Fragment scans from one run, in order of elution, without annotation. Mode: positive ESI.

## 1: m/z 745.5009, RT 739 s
|Peak m/z|int|
|:-:|:-:|
|745.507|10000|
|418.280|2213|
|184.070|1758|
|399.208|1537|
|270.972|1237|
|419.290|1172|
|475.346|1081|
|576.864|1081|
|439.132|1055|
|353.267|925|
|501.064|898|
|407.331|886|
|412.290|833|
|711.633|820|
|308.297|768|
|351.305|768|
|135.002|755|
|205.122|755|
|212.029|729|
|365.140|729|
|172.113|716|
|577.380|716|
|739.681|716|
|206.104|703|
|264.270|703|
|383.229|703|
|454.331|703|
|578.509|703|
|659.272|690|
|289.151|677|
|450.268|677|
|577.170|677|
|603.561|664|
|605.587|664|
|628.859|664|
|369.266|651|

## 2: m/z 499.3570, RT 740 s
|Peak m/z|int|
|:-:|:-:|
|499.361|10000|
|496.330|1137|
|496.826|458|
|310.293|395|
|309.293|333|
|173.078|288|
|435.237|288|
|438.330|264|
|177.116|257|
|497.356|246|
|497.502|246|
|328.205|229|
|455.328|225|
|378.320|219|
|471.069|219|
|497.821|215|
|319.293|208|
|481.353|208|
|158.063|205|
|158.963|205|
|116.053|198|
|160.076|198|
|226.951|198|
|362.923|198|
|459.308|194|
|202.052|191|
|312.195|191|
|338.305|187|
|202.086|180|
|266.274|180|
|172.114|177|
|394.298|177|
|318.220|173|
|437.883|170|
|460.294|170|
|462.191|170|

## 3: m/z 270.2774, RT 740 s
|Peak m/z|int|
|:-:|:-:|
|270.278|10000|
|157.106|1361|
|159.118|1340|
|163.149|1281|
|105.068|1190|
|217.196|1149|
|179.177|1038|
|161.133|887|
|149.131|857|
|173.130|806|
|215.181|806|
|135.008|786|
|92.061|716|
|137.133|706|
|145.103|706|
|153.074|685|
|201.165|665|
|135.113|656|
|221.131|645|
|119.087|635|
|198.139|635|
|133.100|615|
|185.124|615|
|187.148|605|
|199.148|585|
|188.153|575|
|240.990|575|
|229.189|555|
|268.165|544|
|93.070|524|
|155.078|524|
|177.161|524|
|147.111|504|
|189.164|504|
|177.182|474|
|125.130|453|

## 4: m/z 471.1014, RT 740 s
|Peak m/z|int|
|:-:|:-:|
|471.103|10000|
|172.115|3800|
|116.051|3405|
|469.331|2081|
|128.146|1500|
|453.336|1310|
|451.320|1295|
|286.037|1150|
|291.226|1092|
|235.971|1019|
|151.008|961|
|239.140|961|
|429.280|932|
|424.211|917|
|184.075|902|
|173.120|859|
|256.277|859|
|143.083|844|
|424.351|844|
|469.278|800|
|150.131|786|
|167.076|786|
|270.985|771|
|283.269|771|
|309.287|771|
|265.052|757|
|451.396|757|
|167.988|743|
|414.325|728|
|468.379|728|
|173.097|713|
|431.175|713|
|268.028|699|
|343.291|699|
|390.199|699|
|178.116|684|

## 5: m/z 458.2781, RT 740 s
|Peak m/z|int|
|:-:|:-:|
|455.334|10000|
|456.340|3857|
|456.286|2413|
|419.291|1520|
|172.127|1060|
|392.218|920|
|120.084|830|
|322.257|817|
|329.121|817|
|456.185|804|
|455.885|792|
|311.205|766|
|399.178|766|
|400.292|766|
|410.232|766|
|185.143|741|
|202.081|728|
|289.097|728|
|326.215|728|
|164.023|715|
|397.355|715|
|414.269|703|
|269.222|690|
|287.241|690|
|432.718|677|
|115.088|664|
|271.250|664|
|301.200|664|
|309.172|651|
|417.283|651|
|442.284|651|
|156.138|638|
|389.181|638|
|399.246|638|
|440.377|638|
|108.095|626|

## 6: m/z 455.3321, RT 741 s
|Peak m/z|int|
|:-:|:-:|
|455.335|10000|
|412.141|938|
|453.333|740|
|239.176|717|
|417.279|537|
|236.063|526|
|269.224|508|
|453.281|471|
|410.355|454|
|132.046|436|
|164.077|436|
|414.274|424|
|96.081|394|
|185.136|394|
|453.131|388|
|205.165|376|
|140.111|370|
|354.233|370|
|369.129|370|
|231.114|358|
|173.058|352|
|254.131|352|
|419.405|352|
|435.328|352|
|133.106|346|
|183.119|334|
|297.213|334|
|440.348|334|
|95.089|328|
|201.131|328|
|391.316|328|
|414.142|328|
|146.106|322|
|156.082|322|
|301.199|322|
|135.076|316|

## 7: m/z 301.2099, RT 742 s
|Peak m/z|int|
|:-:|:-:|
|301.212|10000|
|258.251|8066|
|257.249|4639|
|276.265|2705|
|240.239|2494|
|283.204|2122|
|172.119|1935|
|160.079|1515|
|269.228|1445|
|64.955|1399|
|95.085|1399|
|125.057|1399|
|156.090|1399|
|180.172|1399|
|137.096|1328|
|215.188|1328|
|259.255|1328|
|111.080|1282|
|267.253|1282|
|150.146|1259|
|227.174|1259|
|299.159|1259|
|299.217|1259|
|132.056|1235|
|201.126|1235|
|241.157|1235|
|222.233|1212|
|283.289|1189|
|299.251|1166|
|173.105|1142|
|237.223|1119|
|283.263|1119|
|197.132|1096|
|175.164|1072|
|285.185|1072|
|227.147|1025|

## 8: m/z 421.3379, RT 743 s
|Peak m/z|int|
|:-:|:-:|
|421.339|10000|
|419.289|1418|
|313.205|827|
|418.285|627|
|183.042|620|
|295.198|489|
|98.983|485|
|282.278|399|
|331.217|383|
|358.312|379|
|216.931|334|
|156.043|298|
|283.283|293|
|282.185|281|
|406.231|281|
|161.143|261|
|199.124|257|
|378.309|257|
|155.007|253|
|383.298|253|
|405.337|253|
|239.097|249|
|361.188|244|
|167.995|236|
|360.225|236|
|259.143|232|
|321.227|232|
|406.448|232|
|168.994|228|
|182.972|228|
|124.122|220|
|414.228|220|
|249.171|216|
|335.071|216|
|347.341|216|
|388.318|216|

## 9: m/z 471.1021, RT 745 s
|Peak m/z|int|
|:-:|:-:|
|471.103|10000|
|172.113|4822|
|116.053|2233|
|469.282|1329|
|453.324|1110|
|469.346|1096|
|283.302|1055|
|437.342|1041|
|469.458|1027|
|423.322|1014|
|257.195|945|
|340.296|945|
|188.114|931|
|433.302|918|
|109.100|876|
|427.242|876|
|348.283|863|
|135.000|850|
|265.207|850|
|469.218|850|
|128.143|836|
|282.278|836|
|197.087|822|
|139.982|808|
|432.184|808|
|333.167|795|
|256.252|767|
|325.112|767|
|174.109|753|
|255.204|753|
|338.228|753|
|369.737|753|
|237.058|740|
|445.252|740|
|428.226|726|
|435.326|726|

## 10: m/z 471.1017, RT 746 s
|Peak m/z|int|
|:-:|:-:|
|471.103|10000|
|172.115|6050|
|116.052|3831|
|469.259|1875|
|130.167|1492|
|307.948|1492|
|339.705|1492|
|143.994|1411|
|200.021|1392|
|135.005|1351|
|453.340|1311|
|281.119|1250|
|433.304|1250|
|204.123|1169|
|322.812|1169|
|364.885|1149|
|208.080|1129|
|269.251|1129|
|310.303|1129|
|433.269|1129|
|181.124|1109|
|260.934|1089|
|455.239|1089|
|187.019|1069|
|167.993|1049|
|109.099|1028|
|161.108|1028|
|273.046|1028|
|469.331|1028|
|173.784|1008|
|255.138|1008|
|409.346|1008|
|155.100|988|
|159.118|988|
|365.300|988|
|401.280|988|

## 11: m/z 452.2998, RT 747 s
|Peak m/z|int|
|:-:|:-:|
|452.302|10000|
|449.293|1197|
|450.302|1149|
|437.307|1040|
|450.229|870|
|193.107|859|
|450.404|847|
|435.316|834|
|437.344|822|
|188.109|798|
|281.203|798|
|347.259|798|
|133.087|762|
|166.092|750|
|217.201|750|
|425.335|737|
|107.087|726|
|429.326|726|
|313.212|714|
|135.080|701|
|287.201|701|
|450.135|689|
|203.177|677|
|407.291|665|
|218.202|641|
|328.195|641|
|389.268|641|
|415.302|641|
|434.326|641|
|301.179|629|
|317.677|629|
|435.284|617|
|449.346|605|
|364.323|593|
|409.232|593|
|450.749|593|

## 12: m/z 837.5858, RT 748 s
|Peak m/z|int|
|:-:|:-:|
|837.590|10000|
|835.666|2285|
|652.597|1528|
|184.073|1061|
|506.182|1035|
|654.608|833|
|172.106|701|
|776.580|663|
|463.326|657|
|364.311|631|
|653.602|480|
|833.643|480|
|655.621|454|
|493.332|442|
|459.338|435|
|494.344|429|
|694.243|429|
|464.213|423|
|325.180|410|
|522.602|404|
|775.561|385|
|185.070|379|
|510.183|379|
|778.539|379|
|186.073|373|
|495.344|373|
|498.319|373|
|466.334|366|
|834.665|366|
|132.010|360|
|249.071|360|
|477.307|360|
|692.314|360|
|407.877|353|
|434.973|353|
|399.246|347|

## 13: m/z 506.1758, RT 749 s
|Peak m/z|int|
|:-:|:-:|
|506.179|10000|
|463.269|580|
|323.210|435|
|338.313|395|
|107.969|383|
|467.336|371|
|150.127|366|
|157.142|354|
|200.192|354|
|299.996|342|
|369.887|342|
|504.286|342|
|477.288|331|
|503.372|331|
|439.318|325|
|157.102|319|
|365.190|319|
|149.136|313|
|373.289|313|
|504.374|313|
|155.080|308|
|323.260|302|
|389.190|302|
|464.126|302|
|481.288|302|
|223.080|296|
|223.883|296|
|309.284|296|
|373.955|296|
|465.335|296|
|135.004|290|
|226.946|290|
|373.209|290|
|459.334|279|
|200.951|267|
|263.050|267|

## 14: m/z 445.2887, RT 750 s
|Peak m/z|int|
|:-:|:-:|
|445.292|10000|
|443.291|1798|
|337.322|1243|
|389.245|1140|
|431.300|1082|
|183.061|1068|
|423.806|1068|
|172.112|1038|
|427.382|980|
|416.057|950|
|232.114|936|
|330.242|936|
|427.127|921|
|227.948|892|
|409.294|892|
|263.234|877|
|195.034|862|
|294.885|862|
|329.173|862|
|163.145|848|
|321.206|818|
|168.993|804|
|175.075|804|
|338.338|804|
|405.241|789|
|95.089|775|
|327.222|746|
|442.357|746|
|333.207|731|
|391.234|731|
|201.010|717|
|271.283|717|
|109.098|702|
|173.092|702|
|243.071|702|
|116.051|687|

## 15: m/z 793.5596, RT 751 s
|Peak m/z|int|
|:-:|:-:|
|793.560|10000|
|415.170|1340|
|184.072|988|
|185.072|706|
|417.161|662|
|419.293|597|
|789.631|494|
|413.234|488|
|288.248|450|
|172.114|445|
|185.043|418|
|312.073|396|
|790.613|396|
|629.344|385|
|250.049|374|
|417.284|374|
|285.242|363|
|472.271|363|
|506.170|363|
|225.019|353|
|228.198|353|
|120.965|347|
|166.027|336|
|403.244|336|
|448.294|336|
|116.054|331|
|117.091|331|
|465.303|331|
|761.997|331|
|113.137|326|
|128.041|326|
|416.164|326|
|445.272|326|
|371.281|315|
|454.293|315|
|127.035|309|

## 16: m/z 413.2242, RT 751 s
|Peak m/z|int|
|:-:|:-:|
|413.229|10000|
|411.240|1509|
|410.974|1229|
|203.084|1042|
|371.254|1027|
|210.926|1011|
|202.092|995|
|325.216|948|
|197.113|933|
|269.304|917|
|373.232|902|
|167.998|886|
|172.116|886|
|190.992|886|
|355.200|855|
|368.380|840|
|411.309|809|
|268.293|793|
|270.959|778|
|326.197|778|
|177.103|762|
|371.280|762|
|205.151|731|
|129.999|715|
|314.154|715|
|361.158|715|
|211.129|700|
|339.210|684|
|355.121|684|
|371.323|684|
|375.266|684|
|397.288|684|
|253.193|669|
|388.295|653|
|391.273|638|
|398.316|606|

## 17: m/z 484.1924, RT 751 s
|Peak m/z|int|
|:-:|:-:|
|441.131|10000|
|482.351|4116|
|440.135|3984|
|442.136|3740|
|484.194|3459|
|424.142|2988|
|481.354|2781|
|443.123|2556|
|319.127|2424|
|445.306|2312|
|396.141|2030|
|482.323|2012|
|286.029|1974|
|287.026|1842|
|172.116|1672|
|399.190|1672|
|304.252|1466|
|140.142|1428|
|482.443|1354|
|195.117|1316|
|394.164|1316|
|398.163|1296|
|339.064|1260|
|168.985|1241|
|209.037|1241|
|465.299|1241|
|468.503|1241|
|205.088|1222|
|218.973|1222|
|257.202|1222|
|464.308|1222|
|441.331|1203|
|481.262|1203|
|156.086|1184|
|175.115|1165|
|241.141|1165|

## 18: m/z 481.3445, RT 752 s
|Peak m/z|int|
|:-:|:-:|
|439.132|10000|
|441.130|8599|
|440.134|5493|
|481.350|5308|
|442.135|4231|
|443.133|3123|
|172.116|2917|
|424.138|2303|
|479.335|2150|
|478.339|1877|
|204.087|1843|
|297.018|1621|
|170.103|1262|
|442.473|1262|
|479.446|1262|
|299.234|1212|
|286.030|1160|
|382.120|1143|
|145.102|1126|
|117.057|1092|
|163.151|1092|
|347.767|1092|
|222.017|1058|
|289.242|1024|
|262.196|1007|
|285.034|1007|
|295.042|1007|
|338.342|990|
|102.127|973|
|119.083|973|
|359.206|973|
|423.294|956|
|439.201|956|
|383.358|922|
|324.119|905|
|443.055|905|

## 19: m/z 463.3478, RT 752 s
|Peak m/z|int|
|:-:|:-:|
|463.351|10000|
|310.309|949|
|311.312|297|
|349.265|289|
|422.259|289|
|461.313|285|
|461.495|280|
|461.396|260|
|145.104|247|
|152.064|243|
|249.043|239|
|284.288|235|
|393.307|235|
|423.310|231|
|336.324|227|
|425.311|227|
|147.125|223|
|332.305|223|
|399.208|223|
|451.046|223|
|378.135|219|
|421.282|219|
|421.313|219|
|172.122|210|
|315.146|210|
|445.303|206|
|116.054|202|
|291.895|202|
|397.351|202|
|243.077|198|
|271.237|198|
|225.034|194|
|140.050|190|
|408.223|190|
|447.275|190|
|151.035|186|

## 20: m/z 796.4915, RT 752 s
|Peak m/z|int|
|:-:|:-:|
|796.496|10000|
|793.564|6934|
|172.115|5337|
|127.040|4648|
|794.564|4609|
|286.068|3350|
|250.044|2986|
|463.349|2494|
|184.070|2377|
|184.038|2013|
|417.162|1960|
|152.069|1923|
|423.305|1909|
|416.170|1818|
|166.031|1663|
|232.037|1532|
|268.057|1506|
|128.041|1377|
|142.027|1350|
|418.166|1195|
|464.123|1143|
|493.434|1143|
|225.013|1078|
|399.193|1065|
|415.170|1065|
|379.254|1039|
|793.746|987|
|134.056|935|
|311.256|922|
|421.277|909|
|355.237|883|
|116.051|857|
|468.990|857|
|168.109|844|
|233.146|818|
|417.263|805|

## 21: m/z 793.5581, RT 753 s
|Peak m/z|int|
|:-:|:-:|
|415.164|10000|
|793.565|5674|
|172.115|4880|
|463.349|4163|
|416.169|3831|
|152.071|3499|
|286.067|3425|
|184.036|3296|
|127.038|3167|
|464.356|3167|
|417.163|2634|
|166.026|2522|
|184.074|2100|
|790.599|1824|
|399.196|1749|
|268.062|1713|
|142.027|1694|
|509.087|1455|
|445.284|1197|
|185.079|1179|
|366.149|1160|
|327.233|1142|
|445.694|1124|
|225.019|1105|
|479.377|1105|
|419.372|1086|
|487.345|1086|
|481.222|1068|
|458.302|1050|
|192.008|1031|
|251.057|1031|
|464.108|1031|
|465.325|1031|
|128.041|1013|
|305.244|1013|
|790.390|994|

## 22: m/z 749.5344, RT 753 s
|Peak m/z|int|
|:-:|:-:|
|749.539|10000|
|399.192|3257|
|184.073|1609|
|116.054|1355|
|463.352|1255|
|547.100|1240|
|375.328|1093|
|311.010|1085|
|172.115|885|
|329.017|724|
|687.215|670|
|747.089|616|
|400.194|585|
|353.252|508|
|107.965|500|
|244.074|500|
|331.097|500|
|371.151|493|
|747.628|485|
|228.102|454|
|370.281|439|
|419.289|439|
|451.206|439|
|577.521|431|
|339.181|423|
|421.302|423|
|441.285|423|
|192.922|416|
|364.890|416|
|398.920|416|
|437.880|416|
|631.807|416|
|459.266|408|
|598.409|408|
|747.426|408|
|333.186|400|

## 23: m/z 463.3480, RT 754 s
|Peak m/z|int|
|:-:|:-:|
|463.350|10000|
|399.204|665|
|172.117|451|
|115.968|344|
|460.398|344|
|110.103|330|
|141.010|316|
|249.193|316|
|128.147|288|
|149.097|284|
|327.222|270|
|203.186|260|
|156.145|256|
|187.103|256|
|245.238|246|
|443.296|246|
|345.123|242|
|461.170|242|
|421.290|232|
|154.046|228|
|395.275|228|
|245.082|223|
|256.096|223|
|461.319|223|
|242.903|219|
|439.226|214|
|446.349|214|
|401.253|209|
|163.110|205|
|419.299|205|
|222.073|195|
|311.314|195|
|116.051|191|
|310.311|191|
|460.329|191|

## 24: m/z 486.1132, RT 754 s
|Peak m/z|int|
|:-:|:-:|
|319.130|10000|
|320.134|4102|
|287.156|2490|
|172.116|1991|
|321.127|1987|
|486.118|1934|
|257.109|936|
|322.130|870|
|273.145|817|
|184.116|781|
|214.069|773|
|179.996|733|
|246.041|733|
|219.005|654|
|288.163|565|
|185.129|552|
|193.003|547|
|263.071|512|
|140.143|508|
|229.081|508|
|312.989|503|
|124.112|494|
|181.000|481|
|245.106|477|
|110.095|468|
|173.112|468|
|424.148|459|
|231.093|455|
|244.105|437|
|264.080|437|
|194.006|433|
|232.100|433|
|152.145|428|
|204.080|419|
|177.978|410|
|319.240|393|

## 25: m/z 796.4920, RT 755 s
|Peak m/z|int|
|:-:|:-:|
|415.166|10000|
|172.116|9209|
|796.494|8057|
|417.164|7744|
|418.166|5830|
|416.172|4993|
|184.074|3740|
|399.196|2717|
|116.052|2620|
|286.069|2585|
|421.338|2571|
|377.212|1960|
|127.042|1862|
|422.312|1499|
|424.296|1483|
|268.059|1466|
|173.117|1450|
|185.070|1450|
|423.260|1450|
|226.228|1384|
|489.302|1384|
|421.305|1351|
|420.294|1334|
|419.152|1285|
|423.298|1252|
|340.281|1219|
|146.980|1186|
|237.061|1153|
|793.553|1153|
|166.025|1087|
|139.117|1071|
|226.026|1071|
|311.932|1071|
|416.249|1071|
|480.293|1071|
|134.060|1054|

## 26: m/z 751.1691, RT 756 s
|Peak m/z|int|
|:-:|:-:|
|311.007|10000|
|751.171|6123|
|312.011|3918|
|399.194|3799|
|749.535|3035|
|547.085|2876|
|687.206|2837|
|172.116|2666|
|184.072|2269|
|466.334|2203|
|688.209|1663|
|330.016|1610|
|329.017|1240|
|467.269|1240|
|204.091|1174|
|310.311|1108|
|306.273|1082|
|238.251|1055|
|441.297|1055|
|441.205|1029|
|749.413|989|
|414.265|976|
|462.262|976|
|463.341|963|
|375.322|950|
|116.053|910|
|156.135|910|
|749.171|910|
|164.003|897|
|194.118|897|
|568.330|897|
|312.080|884|
|465.166|884|
|483.129|884|
|135.081|871|
|231.078|858|

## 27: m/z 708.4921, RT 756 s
|Peak m/z|int|
|:-:|:-:|
|399.194|10000|
|172.116|7793|
|116.053|3015|
|400.194|2281|
|705.510|1440|
|401.190|994|
|706.515|900|
|173.118|817|
|332.293|426|
|174.110|327|
|402.189|305|
|117.056|224|
|359.219|204|

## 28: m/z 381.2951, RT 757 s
|Peak m/z|int|
|:-:|:-:|
|381.296|10000|
|339.188|672|
|218.104|646|
|346.996|520|
|116.053|500|
|204.085|482|
|174.010|444|
|189.008|412|
|167.996|406|
|172.120|406|
|248.104|399|
|109.105|387|
|100.112|374|
|174.112|361|
|203.183|361|
|340.773|361|
|143.012|355|
|322.269|355|
|299.231|349|
|323.293|349|
|341.167|349|
|365.220|349|
|341.206|342|
|284.285|330|
|119.085|323|
|184.069|323|
|379.275|323|
|101.000|317|
|112.991|317|
|117.053|317|
|215.094|311|
|310.307|311|
|331.201|311|
|174.990|304|
|338.199|304|
|361.291|304|

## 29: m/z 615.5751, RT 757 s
|Peak m/z|int|
|:-:|:-:|
|306.276|10000|
|332.291|8447|
|307.277|3013|
|333.294|2351|
|310.308|1757|
|475.320|544|
|288.231|507|
|325.285|500|
|268.220|485|
|149.136|478|
|613.350|470|
|439.121|463|
|279.088|456|
|335.251|448|
|583.393|448|
|284.296|441|
|184.131|434|
|275.278|434|
|150.124|419|
|233.149|419|
|287.185|419|
|613.685|411|
|172.119|404|
|275.129|404|
|439.151|404|
|557.162|404|
|483.942|397|
|480.349|389|
|599.412|389|
|334.240|382|
|336.270|382|
|568.378|382|
|614.001|382|
|171.116|375|
|308.281|367|
|317.163|367|

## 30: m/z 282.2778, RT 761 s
|Peak m/z|int|
|:-:|:-:|
|282.280|10000|
|169.101|775|
|144.135|752|
|240.283|730|
|218.127|719|
|130.121|675|
|223.080|675|
|200.024|663|
|241.163|663|
|148.080|652|
|109.012|641|
|200.055|641|
|166.983|620|
|123.110|564|
|248.242|564|
|169.993|553|
|99.969|542|
|143.055|542|
|177.113|542|
|212.908|542|
|182.155|531|
|167.995|487|
|183.169|487|
|220.040|487|
|169.000|464|
|216.041|464|
|280.120|464|
|209.129|453|
|280.149|420|
|278.058|409|
|201.010|343|
|271.103|288|
|275.343|266|

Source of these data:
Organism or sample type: Actinomyces meyeri
Instrument: maXis
Material: biofilm extract
Study: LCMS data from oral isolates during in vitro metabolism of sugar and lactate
